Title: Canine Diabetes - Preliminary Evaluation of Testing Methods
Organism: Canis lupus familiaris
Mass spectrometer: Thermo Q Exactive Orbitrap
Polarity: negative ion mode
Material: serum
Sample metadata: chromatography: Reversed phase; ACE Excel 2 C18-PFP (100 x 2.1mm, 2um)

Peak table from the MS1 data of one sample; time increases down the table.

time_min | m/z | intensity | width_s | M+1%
0.05 | 128.0100 | 5.6e5 | 1 | -
0.05 | 120.0205 | 5.6e5 | 1 | -
0.05 | 123.0314 | 5.2e5 | 1 | -
0.05 | 108.0204 | 4.6e5 | 1 | -
0.05 | 126.0313 | 4.0e5 | 1 | -
0.05 | 122.0473 | 3.8e5 | 1 | -
0.05 | 143.0362 | 3.7e5 | 1 | -
0.05 | 124.0267 | 3.4e5 | 1 | -
0.05 | 119.0250 | 2.4e5 | 1 | -
0.05 | 124.0154 | 2.1e5 | 1 | -
0.05 | 138.0422 | 2.0e5 | 1 | -
0.05 | 158.0220 | 1.8e5 | 1 | -
0.05 | 109.9996 | 1.6e5 | 1 | -
0.05 | 104.0253 | 1.4e5 | 2 | -
0.05 | 95.0361 | 9.8e4 | 1 | -
0.05 | 90.0094 | 5.6e5 | 1 | -
0.05 | 175.0374 | 5.4e5 | 1 | -
0.05 | 160.0271 | 5.3e5 | 1 | -
0.05 | 121.0157 | 4.8e5 | 1 | -
0.05 | 135.0315 | 4.7e5 | 1 | -
0.05 | 174.0534 | 4.5e5 | 1 | -
0.05 | 119.0364 | 4.5e5 | 1 | -
0.05 | 203.0436 | 4.4e5 | 1 | -
0.05 | 134.0473 | 4.0e5 | 1 | -
0.05 | 200.0439 | 3.5e5 | 1 | -
0.05 | 144.0316 | 3.5e5 | 1 | -
0.05 | 184.0377 | 3.2e5 | 1 | -
0.05 | 110.0360 | 3.1e5 | 2 | -
0.05 | 94.0044 | 3.1e5 | 1 | -
0.05 | 199.0486 | 3.0e5 | 1 | -
0.05 | 134.0362 | 3.0e5 | 2 | -
0.05 | 146.0473 | 2.6e5 | 1 | -
0.05 | 218.0544 | 2.6e5 | 1 | -
0.05 | 163.9082 | 2.5e5 | 1 | -
0.05 | 133.0521 | 2.5e5 | 1 | -
0.05 | 188.0327 | 2.4e5 | 1 | -
0.05 | 202.0596 | 2.3e5 | 1 | -
0.05 | 202.0484 | 2.2e5 | 1 | -
0.05 | 187.0375 | 2.2e5 | 1 | -
0.05 | 189.0531 | 2.2e5 | 1 | -
